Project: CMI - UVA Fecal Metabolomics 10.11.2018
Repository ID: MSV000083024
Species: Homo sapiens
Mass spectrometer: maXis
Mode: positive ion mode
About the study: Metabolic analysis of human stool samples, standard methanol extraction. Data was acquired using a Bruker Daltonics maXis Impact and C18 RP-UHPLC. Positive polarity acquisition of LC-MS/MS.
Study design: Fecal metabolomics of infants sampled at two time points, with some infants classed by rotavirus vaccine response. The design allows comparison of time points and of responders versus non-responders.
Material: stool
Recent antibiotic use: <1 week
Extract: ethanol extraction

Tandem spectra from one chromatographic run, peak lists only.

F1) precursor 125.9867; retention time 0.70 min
MZ,intensity
75.911,57
79.017,66
81.075,51
82.053,44
84.959,1000
97.062,47
109.027,44
110.026,94

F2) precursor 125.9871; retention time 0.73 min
MZ,intensity
80.054,126
81.032,67
82.063,83
84.042,73
84.960,1000
100.079,99
101.033,110
102.970,85
109.028,103
117.981,69

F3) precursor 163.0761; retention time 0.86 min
MZ,intensity
84.961,808
105.033,560
117.945,133
120.974,144
126.969,120
144.096,229
145.020,115
145.078,141
147.068,109
163.077,1000

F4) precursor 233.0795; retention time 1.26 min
MZ,intensity
84.960,147
105.032,82
125.988,191
132.103,66
143.997,87
144.959,59
146.997,80
190.964,83
193.008,67
233.081,1000

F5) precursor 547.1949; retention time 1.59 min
MZ,intensity
192.891,147
233.084,591
284.964,95
285.043,91
300.995,110
337.106,1000
338.104,176
372.073,71
376.920,95
399.124,87

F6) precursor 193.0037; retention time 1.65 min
MZ,intensity
84.959,1000
102.951,232
119.017,217
125.033,246
128.986,320
146.967,345
152.947,227
164.981,227
171.025,296
193.001,616

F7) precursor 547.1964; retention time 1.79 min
MZ,intensity
140.003,63
165.035,67
166.943,87
233.083,142
294.889,65
305.021,75
330.942,63
337.107,1000
338.105,178
454.335,87

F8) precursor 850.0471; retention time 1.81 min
MZ,intensity
205.985,94
227.927,99
232.926,141
245.938,171
362.971,97
543.968,161
563.975,124
808.003,1000
808.999,260
850.054,120

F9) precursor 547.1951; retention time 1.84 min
MZ,intensity
163.077,87
233.079,127
275.039,79
337.106,1000
338.115,123
365.128,79
376.978,73
386.251,85
421.017,77
544.226,95

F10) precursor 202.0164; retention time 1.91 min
MZ,intensity
84.958,352
113.964,438
118.943,151
130.969,141
131.976,167
136.951,185
140.032,151
141.958,185
159.970,1000
174.990,146

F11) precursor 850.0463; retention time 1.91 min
MZ,intensity
188.929,104
210.921,118
245.937,159
324.914,94
543.960,90
563.987,84
807.931,88
808.004,1000
808.994,354
850.046,275

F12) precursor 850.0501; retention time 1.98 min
MZ,intensity
175.986,175
182.969,102
220.996,124
228.915,112
319.934,165
521.377,105
543.971,124
675.986,136
808.002,1000
808.979,248

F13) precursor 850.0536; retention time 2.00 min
MZ,intensity
208.928,113
212.914,161
235.976,118
297.033,131
319.943,107
329.967,104
441.255,156
808.005,1000
809.025,175
850.052,231

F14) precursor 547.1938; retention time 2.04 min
MZ,intensity
86.094,61
151.988,96
231.107,51
233.081,173
234.091,51
294.961,60
337.104,1000
338.110,166
369.880,58
435.120,51

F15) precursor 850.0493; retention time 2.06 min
MZ,intensity
126.031,122
168.106,80
228.908,98
296.105,100
298.966,100
328.854,109
563.957,124
666.165,91
695.997,102
808.003,1000

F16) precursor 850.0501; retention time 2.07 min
MZ,intensity
212.918,154
232.922,119
233.978,121
245.872,116
319.934,132
395.101,159
664.181,129
675.973,167
807.997,1000
809.000,364

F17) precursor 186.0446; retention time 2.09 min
MZ,intensity
84.960,1000
100.992,137
123.077,105
125.059,113
125.986,313
141.957,161
142.068,126
143.997,424
159.971,184
171.105,116

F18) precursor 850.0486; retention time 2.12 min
MZ,intensity
228.905,97
245.937,113
246.924,129
299.929,105
344.925,101
431.945,133
475.476,107
675.975,119
807.998,1000
809.005,529

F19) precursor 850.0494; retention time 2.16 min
MZ,intensity
170.949,89
190.956,89
245.937,157
255.060,91
317.937,91
404.904,97
640.486,94
675.990,201
808.004,1000
809.004,149

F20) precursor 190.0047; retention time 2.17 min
MZ,intensity
83.049,141
84.960,1000
86.995,107
100.969,161
105.033,81
125.984,101
148.048,80
149.008,81
162.969,101
173.100,91

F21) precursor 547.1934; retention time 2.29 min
MZ,intensity
211.148,82
233.081,256
298.837,75
337.103,1000
338.107,213
364.042,80
372.110,105
388.972,70
421.468,91
516.492,80

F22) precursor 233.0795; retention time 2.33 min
MZ,intensity
84.959,163
102.970,56
125.988,171
155.106,72
160.993,58
162.007,51
162.965,51
181.042,81
190.965,121
233.077,1000

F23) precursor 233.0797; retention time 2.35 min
MZ,intensity
84.960,165
100.970,44
105.032,158
113.965,68
116.962,45
125.986,78
144.959,57
162.966,85
163.029,51
233.081,1000

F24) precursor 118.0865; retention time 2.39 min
MZ,intensity
79.019,71
118.086,1000

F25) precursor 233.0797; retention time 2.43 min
MZ,intensity
84.961,200
86.094,71
95.053,68
105.033,145
162.968,181
190.961,83
209.069,54
211.027,57
215.032,75
233.082,1000

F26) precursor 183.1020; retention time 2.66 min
MZ,intensity
97.062,157
99.045,305
123.045,105
123.082,225
125.060,566
137.097,213
147.082,148
155.106,237
165.091,528
183.104,1000

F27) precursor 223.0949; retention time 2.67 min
MZ,intensity
119.086,23
122.093,24
129.104,23
153.091,29
178.092,43
179.142,27
186.052,30
190.074,29
212.064,26
223.096,1000

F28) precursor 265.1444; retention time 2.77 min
MZ,intensity
81.070,692
99.043,660
105.075,777
121.063,968
148.048,713
156.098,713
175.073,819
207.101,723
247.139,1000
248.166,777

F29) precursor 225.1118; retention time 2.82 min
MZ,intensity
81.070,468
99.045,498
107.047,403
121.065,648
133.105,481
151.111,395
161.099,416
207.103,644
209.152,416
225.112,1000

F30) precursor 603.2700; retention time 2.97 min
MZ,intensity
153.023,97
171.035,61
209.051,155
227.060,398
245.071,438
246.073,62
263.082,377
264.085,53
415.166,1000
416.167,259

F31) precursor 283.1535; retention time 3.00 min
MZ,intensity
85.027,146
95.085,134
97.062,163
123.079,127
125.059,200
133.103,140
165.095,156
183.104,147
265.146,120
283.151,1000

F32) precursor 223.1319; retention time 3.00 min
MZ,intensity
97.063,107
121.064,106
133.062,130
137.095,95
159.068,130
161.096,98
189.091,104
203.072,95
207.103,177
223.133,1000

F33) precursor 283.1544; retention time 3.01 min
MZ,intensity
79.055,409
91.051,401
99.045,559
111.084,425
128.062,376
137.096,522
183.100,433
208.069,328
222.152,478
283.152,1000

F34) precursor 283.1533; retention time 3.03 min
MZ,intensity
99.049,97
111.081,114
125.055,124
166.088,113
167.033,115
183.104,135
207.100,100
209.115,94
245.157,98
283.152,1000

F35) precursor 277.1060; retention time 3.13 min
MZ,intensity
84.081,66
97.068,81
105.032,90
124.109,78
137.068,79
207.082,70
223.169,84
232.097,76
275.164,76
277.105,1000

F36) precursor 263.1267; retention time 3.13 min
MZ,intensity
142.064,187
161.056,349
162.098,224
165.052,195
187.078,195
188.075,232
191.102,191
199.073,224
235.098,216
263.127,1000

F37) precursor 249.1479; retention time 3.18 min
MZ,intensity
105.072,92
131.000,86
167.073,71
174.079,59
181.046,66
189.128,75
202.935,59
207.101,76
230.140,71
249.150,1000

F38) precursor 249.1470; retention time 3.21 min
MZ,intensity
117.093,66
125.097,99
137.091,87
161.058,74
172.117,81
211.065,113
221.106,107
239.159,66
247.083,98
249.148,1000

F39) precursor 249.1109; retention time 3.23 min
MZ,intensity
79.054,124
89.061,97
97.001,95
105.070,114
113.023,128
138.081,105
149.068,116
203.138,91
216.027,159
249.112,1000

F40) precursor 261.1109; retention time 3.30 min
MZ,intensity
89.039,174
105.070,219
165.133,209
165.992,204
169.068,214
201.016,224
203.068,219
254.113,229
255.130,179
261.112,1000

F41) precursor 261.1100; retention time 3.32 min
MZ,intensity
95.085,125
100.078,128
101.058,166
119.086,128
144.085,125
160.994,139
193.086,240
219.123,128
249.136,139
261.110,1000

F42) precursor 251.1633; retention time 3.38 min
MZ,intensity
95.014,43
99.078,63
105.069,52
109.031,45
137.061,46
165.038,38
192.092,50
221.108,50
233.150,110
251.162,1000

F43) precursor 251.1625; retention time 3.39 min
MZ,intensity
93.071,55
134.041,66
156.091,62
162.098,59
179.068,84
191.062,73
209.111,73
238.097,69
240.103,58
251.165,1000

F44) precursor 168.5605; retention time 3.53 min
MZ,intensity
77.038,65
105.034,1000
112.991,168
115.007,109
123.078,63
126.059,51
131.002,88
133.016,60
157.053,112
166.059,50

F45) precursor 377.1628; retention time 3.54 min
MZ,intensity
105.032,70
160.991,108
179.002,176
197.013,148
197.085,89
206.088,52
215.022,156
258.102,1000
295.086,43

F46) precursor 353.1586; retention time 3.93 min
MZ,intensity
81.071,59
101.026,38
107.087,57
150.129,40
167.107,86
194.123,39
295.109,39
310.202,40
351.214,101
353.159,1000

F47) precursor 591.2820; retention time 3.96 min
MZ,intensity
118.065,274
146.061,1000
203.085,737
208.135,231
236.108,243
247.074,234
265.085,268
327.138,333
384.161,227
591.290,306

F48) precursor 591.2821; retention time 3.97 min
MZ,intensity
118.062,302
146.061,607
147.068,233
203.084,1000
219.079,267
236.110,462
282.114,358
337.114,485
340.147,195
383.328,203

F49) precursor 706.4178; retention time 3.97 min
MZ,intensity
84.080,171
118.068,136
146.060,110
162.053,88
301.106,98
310.179,141
344.166,88
365.153,116
409.163,179
706.414,1000

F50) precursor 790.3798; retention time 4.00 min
MZ,intensity
105.070,732
106.073,54
121.064,218
129.055,67
267.126,132
281.108,55
387.182,984
388.185,238
409.164,1000
410.173,63

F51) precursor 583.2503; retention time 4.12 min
MZ,intensity
269.138,42
335.225,108
337.106,1000
338.110,159

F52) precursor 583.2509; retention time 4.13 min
MZ,intensity
123.043,57
269.130,71
335.223,117
337.108,1000
338.109,219
493.230,40
580.344,43
581.296,54

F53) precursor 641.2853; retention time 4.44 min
MZ,intensity
171.102,132
189.111,125
209.049,430
227.063,420
227.128,651
245.071,315
263.081,328
283.085,249
453.184,122
641.288,1000

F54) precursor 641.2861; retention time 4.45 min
MZ,intensity
209.049,240
227.060,283
227.129,620
245.072,317
263.082,375
283.087,132
301.094,146
337.110,147
453.176,253
641.288,1000

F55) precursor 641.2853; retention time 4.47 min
MZ,intensity
125.097,182
209.049,144
209.117,106
227.057,169
227.135,292
245.068,199
263.076,286
441.224,110
471.185,117
641.286,1000

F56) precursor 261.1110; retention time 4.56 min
MZ,intensity
117.005,76
120.080,74
132.007,93
173.130,113
186.105,76
191.027,117
202.903,93
221.102,130
241.068,81
261.110,1000

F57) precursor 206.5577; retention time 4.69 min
MZ,intensity
77.039,195
99.010,60
105.033,1000
106.037,94
117.001,56
119.007,80
160.992,86
179.002,548
197.017,227
203.933,60

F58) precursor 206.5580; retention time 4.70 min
MZ,intensity
105.034,1000
106.037,86
160.991,138
179.004,145
180.005,41
197.014,162

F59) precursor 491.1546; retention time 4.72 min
MZ,intensity
105.034,127
149.061,135
160.991,59
334.097,1000
335.099,79

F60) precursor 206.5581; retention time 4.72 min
MZ,intensity
77.038,104
105.033,1000
106.037,74
147.065,42
150.991,48
160.991,84
179.002,149
197.014,220
204.057,54

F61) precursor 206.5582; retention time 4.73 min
MZ,intensity
77.040,65
94.063,51
105.033,1000
106.037,145
160.992,112
179.003,131
187.120,46
195.051,116
197.014,171
204.056,67

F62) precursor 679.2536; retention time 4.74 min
MZ,intensity
149.059,57
179.006,85
283.027,62
337.106,432
338.106,159
365.137,1000
366.141,143
619.234,114
620.229,101
635.201,76

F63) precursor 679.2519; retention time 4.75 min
MZ,intensity
337.106,490
338.111,130
365.138,1000
366.139,192
469.055,51
619.227,147
620.226,79
677.191,47

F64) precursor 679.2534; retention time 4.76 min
MZ,intensity
160.991,50
337.107,726
338.112,152
365.138,1000
366.145,199
619.226,141

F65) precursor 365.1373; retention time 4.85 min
MZ,intensity
95.078,84
105.032,76
169.077,60
205.163,69
231.151,99
243.103,111
243.887,76
264.138,62
323.069,65
365.140,1000

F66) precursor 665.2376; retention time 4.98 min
MZ,intensity
337.105,468
338.113,103
351.122,1000
352.126,203
663.330,51

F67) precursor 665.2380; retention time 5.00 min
MZ,intensity
124.081,67
133.087,88
336.259,52
337.106,881
338.112,174
339.125,44
351.121,1000
352.127,137

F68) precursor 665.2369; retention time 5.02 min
MZ,intensity
80.053,43
89.059,155
133.086,158
337.107,816
338.102,136
351.122,1000
352.123,127
661.891,41

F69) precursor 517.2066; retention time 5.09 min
MZ,intensity
105.033,144
149.060,1000
150.064,91
193.087,152
194.092,43

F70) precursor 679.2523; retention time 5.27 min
MZ,intensity
337.105,1000
338.110,217
365.137,758
366.141,122

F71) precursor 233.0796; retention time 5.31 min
MZ,intensity
105.032,484
110.068,73
152.979,79
163.027,81
176.093,83
197.022,73
212.011,70
215.029,73
221.150,107
233.081,1000

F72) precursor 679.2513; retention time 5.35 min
MZ,intensity
337.105,681
338.108,100
365.138,1000
366.142,198

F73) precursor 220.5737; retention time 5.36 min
MZ,intensity
77.040,267
105.035,1000
106.039,252
132.968,100
160.992,206
168.998,177
181.017,81
197.011,310
209.066,271
215.025,229

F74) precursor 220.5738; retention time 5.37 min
MZ,intensity
105.033,1000
106.035,85
132.977,62
160.992,155
162.100,68
179.004,221
182.976,94
197.010,292
209.065,66
215.024,227

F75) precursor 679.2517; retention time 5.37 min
MZ,intensity
337.105,568
337.205,155
338.110,155
365.138,1000
366.138,235

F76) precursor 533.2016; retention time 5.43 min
MZ,intensity
105.034,515
160.992,140
163.076,309
179.003,119
197.014,157
215.023,96
301.111,190
362.129,1000
363.129,109
503.138,162

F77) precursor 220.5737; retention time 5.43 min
MZ,intensity
77.037,196
105.034,1000
106.037,89
160.993,61
161.996,61
163.074,244
179.002,215
197.014,240
209.067,76
215.020,240

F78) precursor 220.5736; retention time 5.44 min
MZ,intensity
77.037,82
81.031,65
105.034,1000
106.037,70
160.992,243
163.077,62
179.002,101
197.014,296
212.987,73
215.024,120

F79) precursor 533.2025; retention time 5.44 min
MZ,intensity
105.034,356
160.992,104
163.077,273
179.002,81
197.013,78
215.023,58
301.111,218
362.128,1000
363.132,136
503.139,146

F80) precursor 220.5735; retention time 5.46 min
MZ,intensity
95.049,65
105.033,1000
117.002,81
123.046,51
150.982,43
160.990,194
163.076,204
179.004,89
197.012,123
215.026,141

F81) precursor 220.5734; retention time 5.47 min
MZ,intensity
77.038,235
81.034,196
105.032,1000
106.037,285
107.041,114
160.991,376
163.076,179
178.999,196
197.012,299
215.028,204

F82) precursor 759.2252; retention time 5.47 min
MZ,intensity
160.992,172
163.074,115
179.003,182
197.014,168
215.024,91
399.114,178
417.081,135
435.090,1000
436.093,183
437.089,200

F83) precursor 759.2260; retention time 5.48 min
MZ,intensity
133.086,135
160.991,219
163.075,219
179.002,153
197.010,149
215.026,132
399.112,224
435.091,1000
436.093,206
437.087,297

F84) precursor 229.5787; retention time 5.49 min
MZ,intensity
77.041,71
105.034,1000
117.004,90
160.993,179
179.001,235
196.990,55
197.012,69
209.069,174
215.024,298
216.029,66

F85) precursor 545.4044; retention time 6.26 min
MZ,intensity
117.055,11
122.932,12
177.112,14
303.143,15
337.112,17
346.236,14
382.011,14
487.369,43
511.502,13
545.404,1000

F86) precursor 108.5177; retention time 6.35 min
MZ,intensity
78.001,354
87.004,1000
88.005,969
96.009,715
96.031,315
97.010,346

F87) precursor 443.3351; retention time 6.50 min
MZ,intensity
109.101,38
145.103,62
173.139,45
219.004,47
240.095,45
240.947,41
262.068,46
349.207,47
371.164,47
443.334,1000

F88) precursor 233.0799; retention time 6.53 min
MZ,intensity
81.068,160
102.057,65
105.031,42
111.042,50
169.952,92
173.083,134
182.120,156
208.977,92
233.082,1000

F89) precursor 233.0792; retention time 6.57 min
MZ,intensity
98.984,107
119.962,141
150.071,144
157.977,127
172.110,174
188.008,161
189.093,110
199.065,127
220.121,147
233.077,1000

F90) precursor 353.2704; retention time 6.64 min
MZ,intensity
75.028,219
147.086,213
151.113,174
191.142,147
193.192,153
292.002,147
331.310,261
351.192,159
351.243,171
353.272,1000

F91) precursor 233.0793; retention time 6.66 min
MZ,intensity
85.102,114
93.003,102
100.973,111
159.995,123
185.007,111
188.000,105
189.091,108
189.995,135
212.144,211
233.080,1000

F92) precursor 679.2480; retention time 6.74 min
MZ,intensity
167.109,56
247.172,60
307.269,95
337.106,476
338.112,107
365.138,861
366.141,190
518.286,61
602.326,69
677.480,1000

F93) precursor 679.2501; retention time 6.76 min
MZ,intensity
251.176,97
307.262,103
310.227,90
337.105,504
338.110,313
365.137,1000
366.140,244
569.401,95
593.006,104
677.487,552

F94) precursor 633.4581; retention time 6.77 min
MZ,intensity
117.094,50
135.118,51
147.064,51
185.009,52
264.178,57
307.233,64
307.272,51
528.401,59
631.412,99
633.457,1000

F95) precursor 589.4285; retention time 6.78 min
MZ,intensity
89.065,43
97.061,44
121.067,60
272.104,46
307.265,56
317.170,51
558.923,49
587.303,49
587.533,56
589.430,1000

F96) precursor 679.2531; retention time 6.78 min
MZ,intensity
137.132,57
173.100,64
337.104,717
338.110,107
350.673,68
364.178,60
365.135,1000
366.136,103
412.405,62
677.483,253

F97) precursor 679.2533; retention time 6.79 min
MZ,intensity
107.085,104
309.126,80
337.104,562
337.167,76
338.103,218
365.138,1000
366.106,88
366.145,190
677.426,96
677.489,369

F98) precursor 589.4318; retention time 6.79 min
MZ,intensity
138.128,69
157.088,89
222.894,69
233.077,73
263.054,155
307.270,91
507.248,64
587.277,65
587.544,65
589.425,1000

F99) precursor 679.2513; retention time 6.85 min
MZ,intensity
149.062,118
243.098,97
279.064,101
311.148,103
333.083,97
337.106,566
338.107,186
365.142,1000
366.132,298
677.482,209

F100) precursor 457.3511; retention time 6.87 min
MZ,intensity
96.090,99
169.091,103
179.108,96
209.012,101
209.194,101
225.137,145
243.017,118
254.174,111
303.043,103
457.353,1000

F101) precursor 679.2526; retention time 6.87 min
MZ,intensity
107.082,86
163.053,73
205.102,73
337.107,637
338.114,246
365.141,1000
366.144,175
543.365,92
676.478,98
677.417,83

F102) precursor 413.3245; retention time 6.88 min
MZ,intensity
95.084,103
105.070,91
145.988,106
149.059,182
150.066,101
156.888,108
237.222,89
244.920,103
395.373,158
413.325,1000

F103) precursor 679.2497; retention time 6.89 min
MZ,intensity
105.037,88
209.152,79
229.150,106
293.925,85
337.106,427
338.102,86
365.136,1000
366.142,203
465.956,85
676.482,83

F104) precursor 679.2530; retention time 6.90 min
MZ,intensity
97.063,63
152.068,63
309.224,67
337.112,549
339.116,60
363.754,60
365.136,1000
366.135,130
378.787,85
677.437,63

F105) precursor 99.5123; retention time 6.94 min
MZ,intensity
78.999,123
83.998,46
84.946,46
86.941,47
87.070,46
88.004,400
88.052,64
89.001,62
97.009,1000
98.007,142

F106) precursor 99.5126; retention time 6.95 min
MZ,intensity
78.998,139
81.058,106
88.004,889
97.010,1000
97.111,89
98.006,177

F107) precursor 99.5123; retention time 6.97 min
MZ,intensity
78.999,43
88.003,912
89.000,245
92.943,48
94.943,51
97.010,1000
98.009,226

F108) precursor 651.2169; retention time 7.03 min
MZ,intensity
108.086,41
337.107,1000
338.105,143
339.108,60

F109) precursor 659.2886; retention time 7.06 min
MZ,intensity
117.092,97
123.117,69
129.069,61
157.108,81
165.098,70
444.092,62
544.233,72
592.264,62
657.451,78
659.290,1000

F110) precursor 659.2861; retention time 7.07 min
MZ,intensity
123.116,72
140.895,85
147.116,67
190.023,74
233.082,126
239.236,74
403.213,69
442.202,65
582.283,65
659.293,1000

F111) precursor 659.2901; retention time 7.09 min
MZ,intensity
119.091,79
125.961,77
149.099,79
162.135,83
232.118,83
234.124,97
238.897,87
374.179,99
502.341,91
659.289,1000

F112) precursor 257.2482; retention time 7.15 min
MZ,intensity
89.058,359
103.075,320
111.081,223
115.959,243
117.093,359
125.096,209
139.052,209
149.136,214
251.913,708
257.252,1000

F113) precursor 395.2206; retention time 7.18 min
MZ,intensity
116.984,205
173.011,296
174.992,325
189.005,438
191.002,213
205.038,191
331.175,418
349.194,342
367.200,1000
369.191,230

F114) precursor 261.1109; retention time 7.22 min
MZ,intensity
84.095,63
105.033,62
134.983,58
139.071,60
151.076,84
174.991,117
233.901,106
257.877,67
259.205,55
261.112,1000

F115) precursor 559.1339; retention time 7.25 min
MZ,intensity
223.067,59
225.062,62
227.044,34
300.067,59
301.057,54
337.109,66
357.080,36
371.099,36
373.094,43
559.133,1000

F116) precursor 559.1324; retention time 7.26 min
MZ,intensity
157.992,61
223.063,117
224.065,88
225.043,76
237.113,85
268.996,75
299.063,91
357.068,63
358.067,66
559.131,1000

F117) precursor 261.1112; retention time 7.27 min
MZ,intensity
97.053,134
97.098,127
135.005,186
138.109,127
160.991,104
187.060,104
187.096,114
240.886,111
243.887,147
261.115,1000

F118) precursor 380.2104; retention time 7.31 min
MZ,intensity
185.016,305
189.006,530
199.030,325
203.021,668
217.035,366
227.028,265
227.061,269
337.162,561
339.174,456
357.201,1000
